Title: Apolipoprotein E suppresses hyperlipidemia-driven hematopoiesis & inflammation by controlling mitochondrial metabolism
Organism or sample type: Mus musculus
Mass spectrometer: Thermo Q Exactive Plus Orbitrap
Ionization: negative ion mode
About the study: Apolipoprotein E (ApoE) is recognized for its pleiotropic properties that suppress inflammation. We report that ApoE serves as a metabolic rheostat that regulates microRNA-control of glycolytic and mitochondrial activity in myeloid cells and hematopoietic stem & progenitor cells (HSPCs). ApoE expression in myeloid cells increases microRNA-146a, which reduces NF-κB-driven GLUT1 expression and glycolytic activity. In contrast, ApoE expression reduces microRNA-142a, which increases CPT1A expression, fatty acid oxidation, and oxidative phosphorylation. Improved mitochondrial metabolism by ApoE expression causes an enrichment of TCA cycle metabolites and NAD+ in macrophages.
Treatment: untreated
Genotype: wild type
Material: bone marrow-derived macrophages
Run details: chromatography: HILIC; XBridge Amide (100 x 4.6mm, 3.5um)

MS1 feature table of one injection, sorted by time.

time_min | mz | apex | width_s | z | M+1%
4.53 | 417.8735 | 1.2e5 | 49 | - | -
4.53 | 200.0237 | 8.1e4 | 52 | - | -
4.53 | 267.0721 | 7.8e4 | 17 | - | -
4.53 | 180.0420 | 6.8e4 | 14 | - | -
4.56 | 244.6927 | 1.3e5 | 27 | - | -
4.56 | 138.0199 | 1.1e5 | 76 | - | -
4.56 | 397.0918 | 8.5e4 | 37 | - | -
4.56 | 172.1427 | 7.8e4 | 22 | - | -
4.59 | 248.9735 | 1.8e5 | 147 | - | -
4.59 | 163.9182 | 1.4e5 | 49 | - | -
4.59 | 243.1141 | 1.2e5 | 24 | - | -
4.59 | 208.0326 | 1.2e5 | 19 | - | -
4.59 | 223.0252 | 1.2e5 | 14 | - | -
4.59 | 298.0604 | 9.2e4 | 44 | - | -
4.59 | 225.1501 | 8.4e4 | 22 | - | -
4.59 | 635.7532 | 8.2e4 | 22 | - | -
4.59 | 259.0824 | 8.2e4 | 31 | - | -
4.59 | 159.0301 | 6.5e4 | 22 | - | -
4.61 | 61.8874 | 1.0e6 | 24 | - | -
4.61 | 243.5012 | 1.4e5 | 34 | - | -
4.61 | 465.7954 | 1.0e5 | 29 | - | -
4.61 | 214.8331 | 9.5e4 | 32 | - | -
4.61 | 146.9723 | 9.2e4 | 19 | - | -
4.61 | 221.0670 | 7.0e4 | 27 | - | -
4.61 | 161.9638 | 5.4e4 | 10 | - | -
4.64 | 61.9899 | 1.2e6 | 15 | - | -
4.64 | 61.9866 | 1.1e6 | 15 | - | -
4.64 | 61.9914 | 3.2e5 | 17 | - | -
4.64 | 219.0068 | 2.8e5 | 14 | - | -
4.64 | 292.1041 | 6.6e4 | 39 | - | -
4.64 | 147.3366 | 6.4e4 | 35 | - | -
4.67 | 62.0897 | 1.1e6 | 20 | - | -
4.67 | 62.0015 | 6.5e5 | 7 | - | -
4.67 | 62.0059 | 5.1e5 | 17 | - | -
4.67 | 61.9940 | 3.3e5 | 22 | - | -
4.67 | 209.0093 | 3.3e5 | 12 | - | -
4.67 | 305.0827 | 8.5e4 | 27 | - | -
4.67 | 160.9079 | 6.0e4 | 22 | - | -
4.67 | 245.6944 | 5.7e4 | 12 | - | -
4.70 | 61.9827 | 4.1e5 | 15 | - | -
4.70 | 85.0048 | 1.5e5 | 134 | - | -
4.73 | 61.9712 | 5.1e5 | 10 | - | -
4.73 | 117.9288 | 1.0e5 | 37 | - | -
4.73 | 61.9778 | 8.6e4 | 12 | - | -
4.73 | 221.0041 | 8.1e4 | 9 | - | -
4.73 | 106.0411 | 7.6e4 | 37 | - | -
4.73 | 287.1140 | 6.8e4 | 34 | - | -
4.76 | 61.8868 | 6.8e5 | 12 | - | -
4.76 | 62.0017 | 5.8e5 | 15 | - | -
4.76 | 61.9829 | 4.4e5 | 14 | - | -
4.76 | 61.9909 | 3.9e5 | 25 | - | -
4.76 | 303.2333 | 6.9e4 | 12 | - | -
4.76 | 297.1711 | 5.8e4 | 14 | - | -
4.76 | 105.9605 | 5.3e4 | 17 | - | -
4.78 | 61.9901 | 1.0e6 | 12 | - | -
4.78 | 61.9753 | 4.5e5 | 12 | - | -
4.78 | 61.9942 | 2.1e5 | 14 | - | -
4.78 | 290.0886 | 1.4e5 | 71 | - | -
4.78 | 336.1305 | 9.1e4 | 37 | - | -
4.78 | 160.0618 | 7.4e4 | 31 | - | -
4.78 | 391.1981 | 6.7e4 | 24 | - | -
4.78 | 243.7979 | 5.9e4 | 14 | - | -
4.81 | 245.9038 | 4.3e5 | 15 | - | -
4.81 | 354.0531 | 2.0e5 | 22 | - | -
4.81 | 126.0199 | 9.8e4 | 22 | - | -
4.81 | 146.9601 | 8.8e4 | 31 | - | -
4.81 | 245.8820 | 8.7e4 | 15 | - | -
4.81 | 139.1131 | 7.9e4 | 17 | - | -
4.81 | 353.8828 | 7.7e4 | 8 | - | -
4.81 | 158.9123 | 7.5e4 | 14 | - | -
4.84 | 62.0013 | 4.2e5 | 10 | - | -
4.87 | 62.0892 | 4.2e5 | 10 | - | -
4.87 | 235.9537 | 3.1e5 | 32 | - | -
4.87 | 189.0406 | 8.3e4 | 22 | - | -
4.87 | 223.8726 | 7.5e4 | 10 | - | -
4.87 | 315.1453 | 6.5e4 | 24 | - | -
4.90 | 353.0497 | 8.4e5 | 22 | - | -
4.90 | 226.0109 | 3.7e5 | 29 | - | -
4.90 | 221.8749 | 9.6e4 | 14 | - | -
4.90 | 225.7961 | 9.3e4 | 25 | - | -
4.92 | 217.8785 | 3.9e5 | 15 | - | -
4.92 | 219.8754 | 1.3e5 | 12 | - | -
4.92 | 221.8010 | 1.2e5 | 34 | - | -
4.92 | 340.0714 | 9.4e4 | 31 | - | -
4.92 | 270.9847 | 9.0e4 | 37 | - | -
4.92 | 188.0568 | 6.2e4 | 25 | - | -
4.92 | 425.1244 | 6.1e4 | 15 | - | -
4.92 | 130.0956 | 5.9e4 | 29 | - | -
4.92 | 118.7665 | 5.6e4 | 30 | - | -
4.96 | 134.8891 | 1.5e5 | 19 | - | -
4.96 | 197.8083 | 1.1e5 | 12 | - | -
4.96 | 195.8111 | 7.3e4 | 10 | - | -
4.96 | 300.0761 | 7.0e4 | 36 | - | -
4.98 | 132.9004 | 1.0e6 | 32 | - | -
4.98 | 132.8681 | 4.0e5 | 17 | - | -
4.98 | 125.9002 | 2.5e5 | 7 | - | -
4.98 | 216.8807 | 1.4e5 | 15 | - | -
4.98 | 153.8689 | 1.1e5 | 19 | - | -
4.98 | 155.0353 | 1.1e5 | 32 | - | -
4.98 | 134.5708 | 9.9e4 | 27 | - | -
